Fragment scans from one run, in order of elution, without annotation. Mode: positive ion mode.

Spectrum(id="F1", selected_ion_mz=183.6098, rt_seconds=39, productMz=[70.063, 81.039, 83.057, 84.062, 93.039, 109.063, 110.070, 111.076, 112.046, 118.964, 133.068, 136.972, 144.005, 162.102], h=[7.7, 4.8, 15.9, 5.5, 25.0, 7.7, 100.0, 8.4, 7.5, 7.5, 6.4, 7.7, 5.9, 5.5])

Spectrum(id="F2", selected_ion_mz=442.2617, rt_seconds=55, productMz=[70.060, 147.080, 183.146, 195.066, 197.130, 211.122, 212.108, 213.090, 214.125, 215.139, 229.144, 230.023, 230.115, 244.138], h=[15.7, 8.8, 14.9, 9.0, 15.7, 11.4, 20.5, 22.9, 12.2, 41.2, 15.7, 14.9, 100.0, 12.0])

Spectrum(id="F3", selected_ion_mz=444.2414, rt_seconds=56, productMz=[70.066, 84.035, 140.067, 173.126, 185.092, 194.096, 212.104, 213.100, 213.165, 215.137, 227.113, 230.004, 230.113, 244.132], h=[21.7, 10.0, 19.7, 11.7, 18.6, 11.9, 12.8, 12.5, 12.8, 36.4, 10.6, 10.3, 100.0, 27.0])

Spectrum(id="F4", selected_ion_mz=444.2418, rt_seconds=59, productMz=[112.073, 140.070, 155.071, 173.117, 184.107, 185.086, 198.131, 215.140, 216.144, 220.107, 227.103, 230.111, 231.104, 244.129], h=[8.8, 25.4, 8.5, 8.3, 19.7, 30.8, 9.4, 44.4, 13.1, 9.1, 13.7, 100.0, 13.4, 19.1])

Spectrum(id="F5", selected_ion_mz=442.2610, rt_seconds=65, productMz=[70.060, 72.081, 86.090, 133.059, 177.132, 178.143, 183.146, 185.161, 197.127, 213.099, 215.141, 230.114, 231.111, 244.133], h=[14.2, 7.7, 8.4, 12.7, 7.9, 8.7, 7.2, 8.7, 14.2, 15.9, 10.6, 100.0, 9.4, 36.8])

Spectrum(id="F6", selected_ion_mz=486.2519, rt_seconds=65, productMz=[86.092, 131.117, 155.126, 199.101, 211.113, 214.143, 225.125, 245.115, 246.120, 279.128, 281.058, 343.979, 356.155, 373.170], h=[20.4, 10.2, 9.5, 12.8, 10.2, 10.2, 16.4, 100.0, 19.7, 9.2, 20.1, 10.9, 14.8, 11.5])

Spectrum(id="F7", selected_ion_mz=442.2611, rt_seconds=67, productMz=[84.080, 86.090, 120.079, 169.135, 184.139, 213.096, 215.136, 229.150, 230.114, 231.114, 244.131, 245.121, 303.092, 326.205], h=[11.3, 19.4, 15.5, 15.1, 18.0, 26.0, 11.3, 25.0, 100.0, 13.4, 28.5, 13.0, 11.3, 13.7])

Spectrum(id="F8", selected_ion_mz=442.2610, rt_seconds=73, productMz=[70.066, 120.079, 133.063, 147.072, 169.123, 173.126, 184.148, 185.167, 186.091, 213.092, 230.114, 231.114, 232.101, 244.134], h=[6.3, 5.7, 16.9, 5.9, 6.3, 7.7, 6.8, 7.7, 5.9, 21.9, 100.0, 9.2, 6.8, 8.2])

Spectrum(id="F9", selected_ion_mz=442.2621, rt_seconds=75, productMz=[72.081, 133.064, 147.088, 182.078, 183.152, 185.165, 213.096, 229.156, 230.113, 231.104, 244.128, 255.080, 326.237, 341.148], h=[9.0, 18.5, 9.8, 11.1, 12.6, 21.1, 26.5, 21.3, 100.0, 10.8, 40.4, 9.3, 9.0, 9.0])

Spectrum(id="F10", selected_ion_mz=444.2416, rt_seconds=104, productMz=[70.063, 86.093, 147.076, 169.132, 173.129, 197.129, 226.959, 227.106, 230.111, 231.107, 244.130, 245.120, 327.166, 357.202], h=[18.2, 6.5, 30.7, 13.8, 14.0, 16.6, 7.3, 24.7, 22.8, 8.3, 100.0, 10.4, 9.1, 9.1])

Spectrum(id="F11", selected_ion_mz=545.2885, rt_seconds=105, productMz=[74.056, 119.084, 155.084, 195.073, 199.105, 203.105, 212.105, 213.091, 215.139, 216.142, 230.115, 252.094, 316.188, 331.154], h=[9.0, 13.9, 8.8, 9.8, 13.5, 24.2, 10.6, 22.5, 100.0, 24.1, 67.3, 8.6, 21.4, 17.4])

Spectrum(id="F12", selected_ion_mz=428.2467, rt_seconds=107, productMz=[70.064, 100.039, 147.077, 148.079, 155.087, 157.134, 211.143, 213.091, 226.120, 227.099, 244.129, 245.141, 251.105, 327.150], h=[6.4, 3.9, 26.8, 4.0, 4.0, 10.2, 4.4, 4.2, 7.0, 13.7, 100.0, 8.8, 4.1, 4.1])

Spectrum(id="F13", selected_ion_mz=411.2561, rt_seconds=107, productMz=[70.060, 130.044, 147.075, 171.149, 213.122, 214.127, 217.090, 225.129, 227.139, 244.128, 272.038, 275.170, 281.112, 322.079], h=[9.3, 17.7, 17.5, 25.4, 100.0, 15.8, 8.2, 8.4, 8.2, 85.8, 9.1, 8.4, 8.6, 8.6])

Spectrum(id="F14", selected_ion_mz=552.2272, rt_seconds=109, productMz=[136.076, 156.073, 173.050, 203.103, 204.099, 211.139, 244.129, 256.126, 262.143, 322.137, 366.170, 367.162, 448.126, 530.170], h=[53.7, 7.8, 9.0, 100.0, 8.0, 8.3, 28.1, 9.5, 11.2, 7.8, 13.4, 8.3, 11.9, 7.5])

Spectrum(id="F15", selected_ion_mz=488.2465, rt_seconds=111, productMz=[120.080, 129.066, 171.077, 182.047, 183.150, 215.141, 217.134, 226.124, 229.155, 230.158, 244.131, 245.130, 341.181, 342.187], h=[8.7, 8.3, 10.1, 25.2, 8.2, 12.1, 35.5, 8.3, 100.0, 10.8, 40.8, 10.5, 46.3, 10.1])

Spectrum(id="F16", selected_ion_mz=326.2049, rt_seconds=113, productMz=[70.065, 116.071, 144.050, 171.077, 183.151, 185.163, 213.123, 214.132, 215.142, 229.157, 255.141, 262.153, 269.155, 271.166], h=[9.4, 13.0, 5.7, 8.9, 16.0, 17.0, 100.0, 15.2, 9.8, 8.9, 9.9, 5.9, 6.4, 7.6])

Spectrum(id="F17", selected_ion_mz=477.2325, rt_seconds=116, productMz=[124.043, 150.053, 151.064, 157.096, 158.102, 168.067, 199.179, 210.120, 214.054, 217.111, 229.156, 230.154, 249.086, 267.130], h=[7.8, 22.5, 15.6, 29.7, 5.3, 20.0, 5.7, 5.2, 20.4, 12.6, 100.0, 11.6, 8.9, 5.6])

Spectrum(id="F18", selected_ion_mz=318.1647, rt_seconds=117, productMz=[70.064, 84.078, 120.078, 125.070, 147.111, 153.100, 181.096, 201.112, 203.120, 227.119, 244.165, 255.113, 300.172, 301.165], h=[18.7, 21.2, 26.1, 15.7, 34.4, 12.7, 23.4, 11.7, 17.9, 59.7, 35.1, 22.4, 100.0, 17.8])

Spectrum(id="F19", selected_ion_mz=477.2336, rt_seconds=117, productMz=[70.066, 150.054, 151.064, 157.099, 168.068, 185.090, 205.067, 214.058, 229.156, 230.157, 237.124, 249.086, 378.125, 413.236], h=[10.4, 9.8, 14.8, 10.0, 11.8, 11.1, 8.0, 19.1, 100.0, 20.6, 8.2, 10.6, 15.1, 10.0])

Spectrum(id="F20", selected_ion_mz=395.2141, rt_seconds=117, productMz=[110.071, 138.065, 155.094, 169.082, 176.073, 217.117, 235.115, 236.105, 249.103, 266.125, 300.152, 330.159, 339.196, 363.170], h=[93.1, 14.3, 43.5, 10.7, 16.8, 44.9, 19.8, 11.3, 33.6, 100.0, 11.8, 10.7, 12.7, 16.2])

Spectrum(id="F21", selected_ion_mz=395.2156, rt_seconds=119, productMz=[70.063, 110.070, 155.092, 181.096, 199.106, 217.120, 221.103, 249.097, 266.127, 267.128, 302.169, 314.173, 346.167, 363.180], h=[12.6, 81.6, 76.9, 11.7, 10.9, 41.4, 12.3, 41.0, 100.0, 13.1, 10.4, 17.5, 12.7, 12.6])

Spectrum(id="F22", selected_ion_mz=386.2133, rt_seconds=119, productMz=[84.045, 127.086, 155.086, 169.140, 183.147, 189.123, 197.125, 211.146, 212.146, 215.141, 226.148, 229.158, 286.176, 287.156], h=[14.8, 13.0, 14.5, 20.8, 100.0, 32.6, 37.1, 13.3, 15.8, 20.8, 17.8, 17.0, 26.3, 12.8])

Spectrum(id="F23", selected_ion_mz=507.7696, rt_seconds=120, productMz=[101.068, 155.095, 191.079, 192.086, 213.121, 217.117, 218.123, 300.132, 314.174, 318.157, 345.162, 346.161, 363.174, 474.217], h=[25.5, 20.5, 22.8, 20.2, 23.2, 100.0, 38.8, 23.2, 41.5, 23.2, 33.1, 35.4, 37.6, 50.9])

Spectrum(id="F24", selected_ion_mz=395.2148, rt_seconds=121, productMz=[70.064, 110.071, 111.069, 134.070, 138.063, 155.095, 217.119, 221.099, 245.106, 249.100, 266.127, 267.127, 322.175, 364.175], h=[18.2, 65.7, 23.5, 21.0, 17.0, 46.3, 59.3, 30.9, 21.6, 37.6, 100.0, 35.8, 18.5, 22.2])

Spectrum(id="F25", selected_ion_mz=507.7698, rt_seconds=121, productMz=[110.073, 208.108, 217.118, 235.119, 249.099, 266.124, 314.172, 315.176, 345.167, 346.149, 363.178, 473.227, 474.208, 491.236], h=[20.9, 16.9, 100.0, 22.9, 13.0, 27.0, 54.2, 16.1, 22.2, 17.0, 32.8, 17.0, 33.2, 12.8])

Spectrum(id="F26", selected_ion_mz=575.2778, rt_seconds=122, productMz=[70.064, 215.139, 216.137, 217.128, 226.122, 229.158, 230.114, 231.119, 243.136, 245.129, 288.188, 331.164, 363.175, 428.212], h=[17.9, 62.5, 22.8, 64.2, 34.0, 19.3, 100.0, 43.1, 15.9, 45.2, 15.4, 35.4, 21.8, 73.1])

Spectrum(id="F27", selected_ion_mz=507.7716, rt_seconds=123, productMz=[110.069, 191.083, 217.117, 235.119, 237.117, 246.120, 266.123, 300.146, 314.171, 345.168, 346.154, 363.179, 473.228, 474.213], h=[27.5, 29.0, 100.0, 19.8, 30.6, 20.3, 55.8, 19.7, 66.7, 21.8, 36.3, 53.1, 20.4, 37.3])

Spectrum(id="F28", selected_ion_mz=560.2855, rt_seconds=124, productMz=[70.064, 116.075, 159.076, 203.103, 211.148, 215.142, 217.120, 218.121, 219.122, 230.118, 231.098, 232.100, 245.114, 330.199], h=[3.5, 3.6, 3.2, 46.3, 4.0, 4.0, 100.0, 9.6, 3.1, 3.0, 50.9, 7.0, 9.1, 5.0])

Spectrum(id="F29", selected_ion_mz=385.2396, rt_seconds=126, productMz=[70.062, 86.096, 96.081, 116.072, 127.090, 155.082, 181.127, 185.101, 215.140, 215.769, 217.126, 272.156, 285.080, 291.128], h=[25.5, 10.5, 11.8, 10.0, 26.8, 46.0, 13.7, 12.6, 100.0, 11.3, 15.3, 26.0, 11.3, 10.8])

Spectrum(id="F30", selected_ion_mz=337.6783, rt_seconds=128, productMz=[70.063, 104.056, 130.046, 136.075, 143.114, 147.077, 181.133, 223.148, 227.104, 233.130, 233.205, 244.130, 270.181, 292.097], h=[24.2, 11.4, 25.0, 36.1, 32.2, 45.0, 11.7, 11.1, 39.7, 100.0, 12.2, 91.4, 15.6, 14.2])

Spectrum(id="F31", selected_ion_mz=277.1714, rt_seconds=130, productMz=[70.064, 84.042, 86.094, 130.050, 147.078, 165.135, 169.132, 170.137, 183.148, 197.124, 211.147, 227.102, 228.178, 244.128], h=[53.4, 42.0, 29.5, 36.9, 35.5, 31.4, 90.5, 30.6, 100.0, 23.3, 56.3, 33.1, 17.3, 31.4])

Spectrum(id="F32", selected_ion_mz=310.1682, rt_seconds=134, productMz=[68.048, 70.064, 84.079, 120.079, 129.101, 130.082, 147.113, 148.118, 217.134, 226.156, 228.122, 244.166, 245.157, 255.131], h=[11.0, 38.3, 14.0, 65.8, 20.6, 29.8, 67.2, 11.7, 25.9, 13.3, 8.9, 100.0, 12.8, 11.5])

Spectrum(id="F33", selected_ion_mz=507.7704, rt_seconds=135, productMz=[70.062, 110.072, 155.090, 191.078, 217.118, 235.122, 237.117, 266.124, 314.171, 328.690, 346.150, 363.174, 473.228, 474.212], h=[28.0, 36.1, 34.1, 30.5, 89.1, 42.0, 33.1, 43.0, 71.2, 31.5, 42.5, 47.1, 54.7, 100.0])

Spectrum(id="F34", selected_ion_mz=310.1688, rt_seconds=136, productMz=[70.063, 84.080, 104.055, 120.080, 121.086, 129.105, 130.086, 147.114, 217.133, 226.156, 244.166, 245.156, 300.170, 301.172], h=[26.0, 22.9, 11.7, 28.2, 9.7, 7.7, 30.9, 36.0, 37.0, 16.4, 100.0, 18.9, 19.2, 7.3])

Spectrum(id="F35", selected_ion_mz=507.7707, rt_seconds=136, productMz=[155.094, 181.094, 217.117, 237.118, 246.129, 266.127, 314.169, 318.153, 346.148, 363.176, 473.216, 474.209, 476.262, 491.230], h=[18.3, 15.3, 100.0, 23.3, 21.4, 27.6, 85.3, 14.2, 23.3, 34.0, 27.9, 15.3, 18.5, 13.0])

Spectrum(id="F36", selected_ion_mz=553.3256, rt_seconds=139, productMz=[70.064, 183.146, 184.112, 211.146, 212.102, 213.096, 229.155, 230.115, 244.130, 245.114, 246.122, 309.151, 310.217, 440.251], h=[12.1, 18.3, 11.4, 11.2, 26.9, 10.7, 76.6, 100.0, 44.0, 62.1, 11.9, 14.4, 11.6, 17.0])

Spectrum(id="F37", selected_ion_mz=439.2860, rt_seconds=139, productMz=[70.066, 102.072, 116.071, 183.150, 184.151, 211.145, 213.123, 217.100, 229.156, 316.158, 324.229, 326.206, 327.209, 346.170], h=[23.1, 14.1, 12.7, 53.5, 12.1, 69.4, 19.3, 10.2, 100.0, 10.2, 22.0, 92.3, 10.7, 15.1])

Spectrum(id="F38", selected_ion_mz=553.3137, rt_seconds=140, productMz=[86.096, 211.144, 212.104, 229.156, 230.114, 244.130, 245.119, 267.138, 283.140, 309.152, 325.187, 326.190, 343.197, 440.244], h=[9.7, 33.5, 35.4, 100.0, 46.7, 46.4, 21.4, 10.9, 11.1, 11.6, 37.5, 10.5, 14.4, 18.6])

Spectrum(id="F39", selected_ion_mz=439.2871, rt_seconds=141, productMz=[70.064, 84.080, 86.096, 183.150, 195.101, 211.142, 212.152, 213.126, 229.155, 230.158, 239.082, 245.111, 326.205, 342.122], h=[10.5, 8.3, 9.8, 47.4, 9.2, 59.4, 8.6, 14.4, 100.0, 17.3, 9.0, 5.9, 51.6, 8.6])

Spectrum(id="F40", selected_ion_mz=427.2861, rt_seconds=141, productMz=[70.064, 72.078, 86.093, 167.074, 169.131, 170.136, 183.147, 185.164, 211.143, 213.154, 215.140, 216.141, 229.154, 328.223], h=[4.6, 2.8, 2.8, 1.4, 11.3, 2.8, 3.8, 11.3, 3.4, 2.0, 100.0, 11.2, 4.6, 2.1])

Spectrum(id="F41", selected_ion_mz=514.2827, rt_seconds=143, productMz=[101.074, 136.089, 155.071, 155.135, 159.077, 183.157, 197.128, 199.119, 213.116, 227.151, 229.153, 268.110, 346.134, 385.397], h=[6.8, 6.2, 12.1, 6.8, 6.8, 7.2, 6.6, 6.8, 17.1, 8.5, 100.0, 18.4, 8.3, 7.5])

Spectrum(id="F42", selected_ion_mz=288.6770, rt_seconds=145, productMz=[70.063, 86.096, 95.060, 110.071, 111.083, 116.071, 117.066, 138.063, 178.131, 206.120, 223.154, 229.156, 251.145, 252.094], h=[12.3, 17.3, 9.4, 100.0, 6.0, 6.5, 6.7, 6.3, 36.2, 8.9, 43.2, 21.0, 9.9, 13.0])

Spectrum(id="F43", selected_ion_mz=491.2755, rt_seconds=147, productMz=[70.065, 116.074, 132.098, 136.075, 183.147, 201.130, 229.155, 230.159, 233.128, 235.142, 236.147, 245.127, 246.130, 263.140], h=[4.4, 2.8, 1.4, 17.2, 3.8, 1.7, 100.0, 12.2, 2.5, 9.0, 3.8, 3.9, 1.3, 3.4])

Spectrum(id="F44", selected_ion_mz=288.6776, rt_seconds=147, productMz=[70.064, 86.096, 110.072, 111.071, 116.072, 146.093, 178.132, 179.135, 181.102, 206.123, 212.115, 223.155, 224.162, 251.151], h=[9.9, 15.7, 100.0, 12.8, 10.2, 6.3, 44.7, 11.3, 7.0, 17.6, 7.0, 57.0, 11.3, 23.5])

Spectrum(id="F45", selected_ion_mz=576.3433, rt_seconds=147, productMz=[138.070, 178.131, 183.147, 211.145, 223.155, 224.155, 229.152, 245.124, 251.151, 252.155, 324.220, 326.205, 327.203, 461.286], h=[7.8, 12.1, 35.4, 47.0, 100.0, 9.9, 13.3, 9.0, 56.2, 10.2, 9.0, 24.9, 15.4, 10.7])

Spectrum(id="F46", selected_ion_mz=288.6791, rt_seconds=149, productMz=[70.066, 83.058, 86.096, 93.043, 110.071, 116.071, 156.081, 178.133, 181.103, 223.156, 224.160, 233.142, 245.128, 251.151], h=[4.5, 6.5, 4.6, 4.5, 100.0, 13.9, 4.3, 37.6, 4.3, 60.0, 6.5, 5.7, 4.3, 21.3])

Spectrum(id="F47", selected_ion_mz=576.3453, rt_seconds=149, productMz=[110.072, 178.135, 183.150, 184.155, 206.128, 211.144, 223.156, 224.156, 229.159, 251.150, 252.157, 324.230, 326.206, 461.291], h=[42.0, 26.5, 52.0, 8.0, 10.2, 96.9, 100.0, 16.2, 11.5, 94.3, 29.1, 7.1, 49.7, 11.4])

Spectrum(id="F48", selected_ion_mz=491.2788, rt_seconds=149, productMz=[70.066, 120.083, 121.085, 136.074, 154.080, 183.139, 217.133, 229.156, 235.147, 245.129, 246.127, 261.122, 263.136, 344.180], h=[4.1, 10.2, 2.3, 2.9, 3.1, 2.2, 7.2, 9.1, 4.5, 100.0, 11.3, 3.0, 5.0, 4.3])

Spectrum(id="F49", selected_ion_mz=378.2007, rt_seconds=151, productMz=[70.062, 86.093, 157.060, 167.081, 175.068, 184.105, 195.070, 203.066, 212.105, 229.157, 263.137, 267.135, 309.142, 310.146], h=[18.7, 28.9, 29.7, 30.8, 40.3, 76.8, 24.0, 34.8, 73.7, 100.0, 17.4, 17.2, 24.2, 19.7])

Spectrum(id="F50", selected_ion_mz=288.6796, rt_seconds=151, productMz=[70.063, 83.057, 86.096, 93.044, 95.058, 110.070, 111.072, 116.070, 178.133, 179.136, 206.126, 223.156, 224.157, 251.150], h=[5.5, 3.3, 3.9, 3.3, 7.2, 100.0, 3.9, 18.5, 61.0, 9.0, 5.8, 62.4, 12.8, 21.2])

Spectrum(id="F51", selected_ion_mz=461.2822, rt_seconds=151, productMz=[110.071, 166.085, 169.133, 178.139, 197.132, 229.149, 251.148, 263.139, 264.144, 348.197, 349.177, 360.192, 361.194, 364.224], h=[4.3, 5.5, 39.0, 5.7, 14.6, 5.9, 5.1, 100.0, 20.1, 6.7, 11.5, 46.1, 16.5, 5.0])

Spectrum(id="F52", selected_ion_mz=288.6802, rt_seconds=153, productMz=[70.063, 83.057, 86.094, 95.059, 110.071, 111.073, 116.070, 178.133, 179.135, 183.145, 206.128, 223.156, 224.160, 251.151], h=[6.2, 2.7, 5.4, 10.2, 100.0, 5.0, 13.4, 47.3, 6.4, 2.3, 8.4, 50.8, 4.0, 16.3])

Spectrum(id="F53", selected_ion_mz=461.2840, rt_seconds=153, productMz=[70.066, 86.096, 138.063, 169.130, 193.121, 197.128, 223.162, 229.118, 263.139, 264.150, 348.177, 360.193, 361.195, 364.218], h=[13.5, 8.6, 7.2, 20.7, 7.2, 14.7, 9.2, 12.2, 100.0, 13.1, 7.6, 57.7, 21.8, 24.5])

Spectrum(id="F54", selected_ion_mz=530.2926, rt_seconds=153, productMz=[120.081, 127.087, 155.083, 183.143, 217.134, 218.138, 229.156, 230.161, 245.130, 263.143, 284.141, 286.188, 302.148, 383.234], h=[9.3, 14.5, 33.1, 9.1, 21.7, 10.0, 100.0, 22.4, 27.4, 6.4, 11.5, 9.4, 9.9, 15.6])

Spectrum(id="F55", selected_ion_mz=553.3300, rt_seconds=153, productMz=[70.064, 167.115, 183.139, 200.137, 201.118, 211.145, 212.109, 213.119, 228.136, 229.154, 239.136, 245.131, 326.209, 327.211], h=[6.4, 8.0, 12.1, 19.4, 7.3, 8.4, 8.0, 6.0, 9.3, 76.1, 8.8, 6.5, 100.0, 20.3])

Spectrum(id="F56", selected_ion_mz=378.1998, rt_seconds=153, productMz=[86.096, 143.111, 153.038, 156.075, 183.149, 185.066, 188.073, 226.153, 229.153, 230.154, 263.127, 265.163, 294.122, 362.074], h=[9.6, 20.1, 10.2, 9.9, 14.3, 10.4, 15.7, 15.7, 100.0, 13.7, 15.4, 11.5, 15.7, 9.9])

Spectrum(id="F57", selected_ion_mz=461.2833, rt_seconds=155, productMz=[136.075, 153.132, 169.129, 170.136, 197.129, 251.142, 263.140, 264.137, 272.164, 346.205, 348.179, 360.194, 361.200, 364.224], h=[11.0, 12.0, 27.5, 29.9, 22.7, 14.0, 100.0, 28.3, 12.2, 16.8, 12.2, 83.7, 13.5, 13.5])

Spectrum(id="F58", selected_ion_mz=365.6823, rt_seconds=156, productMz=[70.064, 84.078, 118.145, 120.079, 130.084, 139.091, 147.113, 167.081, 168.088, 217.133, 226.156, 244.167, 245.161, 313.139], h=[15.2, 11.4, 6.8, 16.4, 13.4, 19.4, 22.9, 100.0, 18.6, 34.7, 11.2, 43.1, 8.6, 9.2])

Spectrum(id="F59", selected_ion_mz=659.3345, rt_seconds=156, productMz=[120.079, 141.100, 169.097, 199.106, 227.103, 229.127, 245.118, 247.127, 298.163, 344.179, 345.182, 374.174, 491.246, 659.337], h=[13.8, 9.3, 16.3, 8.5, 26.1, 16.0, 15.1, 13.5, 11.9, 100.0, 12.2, 8.5, 10.6, 9.2])

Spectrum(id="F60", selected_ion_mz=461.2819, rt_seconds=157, productMz=[70.061, 157.086, 183.153, 197.127, 229.152, 245.125, 251.150, 254.063, 263.139, 264.143, 287.140, 297.195, 313.196, 360.195], h=[35.2, 15.0, 15.0, 16.1, 28.8, 20.6, 20.2, 21.0, 84.3, 27.7, 13.9, 15.7, 13.9, 100.0])

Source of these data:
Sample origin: Pseudomonas aeruginosa
Mass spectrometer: microTOF LC
Preparation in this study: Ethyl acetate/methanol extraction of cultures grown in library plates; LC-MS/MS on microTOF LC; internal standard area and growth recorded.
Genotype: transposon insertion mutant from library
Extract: ethyl acetate/methanol
Strain: PA14
Data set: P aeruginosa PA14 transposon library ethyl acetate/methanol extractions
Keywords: proteomics
Repository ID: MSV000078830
